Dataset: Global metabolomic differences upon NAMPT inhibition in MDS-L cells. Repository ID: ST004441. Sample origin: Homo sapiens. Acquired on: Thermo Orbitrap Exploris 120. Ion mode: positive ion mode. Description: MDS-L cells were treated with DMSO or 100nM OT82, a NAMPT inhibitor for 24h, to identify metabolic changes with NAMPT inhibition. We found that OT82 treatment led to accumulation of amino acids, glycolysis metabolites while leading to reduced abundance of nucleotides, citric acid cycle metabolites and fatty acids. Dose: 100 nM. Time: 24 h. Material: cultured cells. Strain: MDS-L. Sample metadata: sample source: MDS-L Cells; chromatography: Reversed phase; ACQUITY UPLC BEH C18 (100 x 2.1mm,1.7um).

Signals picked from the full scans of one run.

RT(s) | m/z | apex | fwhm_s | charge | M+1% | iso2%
3 | 99.014 | 2.3e6 | 1 | - | - | -
3 | 98.014 | 8.4e5 | 8 | - | - | -
4 | 87.004 | 2.4e6 | 7 | - | - | -
4 | 90.009 | 1.3e6 | 6 | - | - | -
4 | 68.993 | 8.0e5 | 3 | - | - | -
4 | 110.522 | 6.4e5 | 6 | - | - | -
4 | 98.512 | 3.7e7 | 6 | - | - | -
4 | 89.507 | 2.0e7 | 6 | - | - | -
4 | 141.959 | 8.2e6 | 5 | 1 | 3 | 2
4 | 110.020 | 6.9e6 | 6 | - | - | -
4 | 182.985 | 6.8e6 | 5 | 1 | 5 | -
4 | 113.964 | 6.7e6 | 6 | 1 | 3 | -
4 | 159.969 | 3.2e6 | 6 | 1 | 4 | 6
4 | 154.990 | 2.5e6 | 6 | - | - | -
4 | 97.515 | 2.2e6 | 6 | - | - | -
4 | 77.999 | 1.8e6 | 6 | - | - | -
4 | 131.974 | 1.6e6 | 7 | 1 | 2 | 5
4 | 90.507 | 1.1e6 | 11 | - | - | -
4 | 112.528 | 8.5e5 | 6 | - | - | -
4 | 287.889 | 7.9e5 | 4 | 1 | 5 | -
4 | 223.988 | 6.4e5 | 18 | - | - | -
4 | 99.012 | 8.2e5 | 5 | - | - | -
5 | 118.528 | 1.3e6 | 8 | - | - | -
5 | 88.509 | 1.2e6 | 6 | - | - | -
14 | 90.507 | 8.4e5 | 12 | - | - | -
29 | 90.507 | 6.5e5 | 7 | - | - | -
34 | 205.438 | 2.4e6 | 3 | 3 | 27 | -
34 | 200.766 | 5.7e5 | 3 | 3 | 26 | -
34 | 307.653 | 9.2e5 | 3 | 2 | 24 | -
34 | 99.014 | 9.4e5 | 24 | - | - | -
35 | 128.019 | 5.5e5 | 2 | 1 | 11 | 13
35 | 82.537 | 9.4e6 | 2 | 1 | 1 | -
35 | 94.045 | 2.1e6 | 2 | - | - | -
35 | 83.536 | 1.4e6 | 2 | - | - | -
35 | 83.038 | 1.2e6 | 2 | - | - | -
35 | 151.035 | 1.1e6 | 2 | 1 | 5 | 14
35 | 83.039 | 5.6e5 | 2 | - | - | -
36 | 73.532 | 2.4e6 | 2 | - | - | -
36 | 71.029 | 9.9e5 | 2 | - | - | -
37 | 272.944 | 6.0e5 | 2 | 1 | 12 | 11
37 | 304.894 | 5.3e5 | 2 | - | - | -
37 | 426.218 | 8.7e5 | 4 | 1 | 15 | -
37 | 770.851 | 1.6e7 | 2 | 1 | 13 | 3
37 | 838.838 | 1.2e7 | 2 | 1 | 15 | 4
37 | 906.826 | 7.9e6 | 2 | 1 | 14 | 5
37 | 668.870 | 7.9e6 | 2 | 1 | 9 | -
37 | 203.223 | 7.3e6 | 3 | - | - | -
37 | 736.858 | 6.9e6 | 2 | 1 | 12 | -
37 | 804.845 | 5.2e6 | 2 | 1 | 11 | -
37 | 872.832 | 4.1e6 | 1 | 1 | 15 | -
37 | 600.883 | 3.2e6 | 2 | 1 | 10 | -
37 | 940.820 | 2.5e6 | 1 | 1 | 17 | -
37 | 974.814 | 2.3e6 | 1 | - | - | -
37 | 744.845 | 1.9e6 | 1 | 1 | 18 | -
37 | 778.838 | 1.9e6 | 1 | 1 | 17 | -
37 | 703.365 | 1.8e6 | 2 | 1 | 7 | -
37 | 771.353 | 1.7e6 | 1 | 2 | 126 | -
37 | 669.372 | 1.6e6 | 1 | 2 | 46 | -
37 | 737.359 | 1.6e6 | 2 | 2 | 54 | -
37 | 812.832 | 1.6e6 | 1 | 1 | 22 | -
37 | 805.347 | 1.4e6 | 1 | - | - | -
37 | 846.825 | 1.4e6 | 1 | 1 | 29 | -
37 | 635.378 | 1.3e6 | 2 | 1 | 13 | -
37 | 873.334 | 1.2e6 | 1 | 1 | 11 | -
37 | 839.340 | 1.2e6 | 1 | 2 | 149 | -
37 | 880.819 | 1.2e6 | 1 | 1 | 17 | -
37 | 914.813 | 1.0e6 | 1 | - | - | -
37 | 941.322 | 8.7e5 | 1 | - | - | -
37 | 907.328 | 8.6e5 | 1 | 2 | 132 | -
37 | 948.807 | 8.6e5 | 1 | 1 | 25 | -
37 | 854.812 | 7.7e5 | 1 | 1 | 20 | -
38 | 226.951 | 1.1e8 | 2 | 1 | 3 | 1
38 | 90.977 | 3.7e7 | 2 | 1 | 1 | -
38 | 430.914 | 3.0e7 | 2 | 1 | 7 | 2
38 | 362.926 | 2.5e7 | 2 | 1 | 6 | 2
38 | 158.964 | 2.4e7 | 2 | 1 | 2 | 1
38 | 702.864 | 2.1e7 | 2 | 1 | 12 | 3
38 | 634.876 | 2.0e7 | 2 | 1 | 9 | 3
38 | 498.901 | 2.0e7 | 2 | 1 | 8 | 3
38 | 566.889 | 1.8e7 | 2 | 1 | 9 | 3
38 | 146.165 | 1.1e7 | 3 | 1 | 9 | -
38 | 294.939 | 8.6e6 | 2 | 1 | 5 | 2
38 | 242.925 | 5.8e6 | 2 | 1 | 3 | 7
38 | 446.888 | 2.4e6 | 1 | 1 | 8 | 7
38 | 710.851 | 2.3e6 | 1 | 1 | 13 | -
38 | 378.900 | 2.1e6 | 2 | - | - | -
38 | 676.857 | 1.9e6 | 1 | 1 | 15 | -
38 | 514.875 | 1.4e6 | 2 | 1 | 8 | -
38 | 642.863 | 1.3e6 | 1 | 1 | 12 | -
38 | 718.838 | 1.3e6 | 1 | - | - | -
38 | 582.863 | 1.2e6 | 2 | 1 | 9 | -
38 | 650.850 | 1.1e6 | 1 | 1 | 15 | -
38 | 786.825 | 1.1e6 | 1 | 1 | 13 | 12
38 | 310.913 | 1.0e6 | 2 | - | - | -
38 | 614.299 | 8.1e5 | 2 | 1 | 29 | -
38 | 745.346 | 7.3e5 | 1 | 2 | 46 | -
38 | 608.869 | 6.8e5 | 1 | 1 | 21 | -
38 | 174.938 | 6.7e5 | 2 | - | - | -
38 | 601.384 | 6.4e5 | 1 | 2 | 50 | -
38 | 711.352 | 5.7e5 | 1 | 2 | 55 | -
38 | 546.869 | 3.8e6 | 1 | - | - | -
38 | 425.215 | 3.6e6 | 4 | - | - | -
38 | 232.917 | 1.5e7 | 1 | - | - | -
38 | 300.905 | 1.4e7 | 1 | - | - | -
38 | 322.887 | 1.0e7 | 1 | - | - | -
38 | 436.880 | 1.0e7 | 1 | - | - | -
38 | 504.867 | 7.7e6 | 1 | - | - | -
38 | 254.899 | 7.4e6 | 1 | - | - | -
38 | 368.892 | 6.6e6 | 1 | - | - | -
38 | 526.849 | 5.5e6 | 1 | - | - | -
38 | 374.858 | 4.5e6 | 1 | - | - | -
38 | 284.889 | 3.9e6 | 1 | - | - | -
38 | 352.876 | 3.7e6 | 1 | - | - | -
38 | 390.874 | 3.5e6 | 1 | - | - | -
38 | 458.862 | 3.5e6 | 1 | - | - | -
38 | 262.907 | 2.4e6 | 1 | - | - | -
38 | 306.871 | 1.4e6 | 1 | - | - | -
38 | 316.879 | 1.2e6 | 1 | - | - | -
38 | 278.923 | 1.2e6 | 1 | - | - | -
38 | 248.891 | 9.5e5 | 1 | - | - | -
38 | 186.912 | 9.2e5 | 1 | - | - | -
38 | 204.226 | 8.5e5 | 3 | - | - | -
39 | 164.930 | 3.9e7 | 2 | - | - | -
39 | 420.885 | 3.9e6 | 1 | - | - | -
39 | 312.858 | 3.3e6 | 1 | - | - | -
39 | 426.851 | 2.7e6 | 1 | - | - | -
39 | 488.873 | 2.6e6 | 1 | - | - | -
39 | 354.895 | 1.2e6 | 1 | - | - | -
39 | 314.855 | 9.4e5 | 1 | - | - | -
39 | 216.923 | 3.0e7 | 1 | 1 | 2 | 32
39 | 352.898 | 3.9e6 | 1 | - | - | -
39 | 290.876 | 3.2e6 | 1 | - | - | -
39 | 342.869 | 3.2e6 | 1 | - | - | -
39 | 244.871 | 2.4e6 | 1 | - | - | -
39 | 344.866 | 2.1e6 | 1 | - | - | -
39 | 232.897 | 2.1e6 | 1 | - | - | -
39 | 416.822 | 1.8e6 | 1 | - | - | -
39 | 219.083 | 1.7e6 | 1 | - | - | -
39 | 175.119 | 1.4e6 | 4 | - | - | -
39 | 284.910 | 1.3e6 | 1 | - | - | -
39 | 418.819 | 1.2e6 | 1 | - | - | -
39 | 358.863 | 1.0e6 | 1 | - | - | -
39 | 292.873 | 9.9e5 | 1 | - | - | -
39 | 474.781 | 9.5e5 | 1 | - | - | -
39 | 348.835 | 9.2e5 | 1 | - | - | -
39 | 129.139 | 7.8e5 | 3 | - | - | -
39 | 234.894 | 7.6e5 | 1 | - | - | -
39 | 197.101 | 5.9e5 | 1 | - | - | -
39 | 350.832 | 5.9e5 | 1 | - | - | -
39 | 228.037 | 5.7e5 | 1 | - | - | -
39 | 400.827 | 2.4e6 | 1 | - | - | -
39 | 402.825 | 2.3e6 | 1 | - | - | -
39 | 334.837 | 2.2e6 | 1 | - | - | -
39 | 274.881 | 2.2e6 | 1 | - | - | -
39 | 332.840 | 2.1e6 | 1 | - | - | -
39 | 302.829 | 1.7e6 | 2 | - | - | -
39 | 276.878 | 1.7e6 | 1 | - | - | -
39 | 460.783 | 1.7e6 | 1 | - | - | -
39 | 148.935 | 1.1e6 | 2 | - | - | -
39 | 304.826 | 9.8e5 | 2 | - | - | -
39 | 408.790 | 9.6e5 | 1 | - | - | -
39 | 466.749 | 9.5e5 | 1 | - | - | -
39 | 464.752 | 7.1e5 | 1 | - | - | -
39 | 280.092 | 6.9e5 | 1 | - | - | -
39 | 206.894 | 8.8e6 | 2 | - | - | -
39 | 208.891 | 5.8e6 | 2 | - | - | -
39 | 264.853 | 4.2e6 | 1 | - | - | -
39 | 266.850 | 4.0e6 | 1 | - | - | -
39 | 392.796 | 3.0e6 | 1 | - | - | -
39 | 322.811 | 2.7e6 | 1 | - | - | -
39 | 390.799 | 2.4e6 | 1 | - | - | -
39 | 140.904 | 2.3e6 | 1 | - | - | -
39 | 450.754 | 1.7e6 | 1 | - | - | -
39 | 326.805 | 1.5e6 | 2 | - | - | -
39 | 394.793 | 1.4e6 | 1 | - | - | -
39 | 508.713 | 1.2e6 | 1 | - | - | -
39 | 510.710 | 1.2e6 | 1 | - | - | -
39 | 452.751 | 1.1e6 | 1 | - | - | -
39 | 268.847 | 1.1e6 | 1 | - | - | -
39 | 448.757 | 1.1e6 | 1 | - | - | -
39 | 568.669 | 8.9e5 | 1 | - | - | -
39 | 210.888 | 8.7e5 | 2 | - | - | -
39 | 506.716 | 6.9e5 | 1 | - | - | -
39 | 524.708 | 6.7e5 | 1 | - | - | -
39 | 224.865 | 6.5e5 | 2 | - | - | -
40 | 382.767 | 3.5e6 | 1 | - | - | -
40 | 324.808 | 3.4e6 | 1 | - | - | -
40 | 440.726 | 2.6e6 | 1 | - | - | -
40 | 384.764 | 2.3e6 | 1 | - | - | -
40 | 206.055 | 2.3e6 | 2 | - | - | -
40 | 380.770 | 2.2e6 | 1 | - | - | -
40 | 442.723 | 2.1e6 | 1 | - | - | -
40 | 498.684 | 1.6e6 | 1 | - | - | -
40 | 500.681 | 1.5e6 | 1 | - | - | -
40 | 438.728 | 1.2e6 | 1 | - | - | -
40 | 558.640 | 1.1e6 | 1 | - | - | -
40 | 556.643 | 8.9e5 | 1 | - | - | -
40 | 444.720 | 7.6e5 | 1 | - | - | -
40 | 496.687 | 7.4e5 | 1 | - | - | -
40 | 616.599 | 7.3e5 | 1 | - | - | -
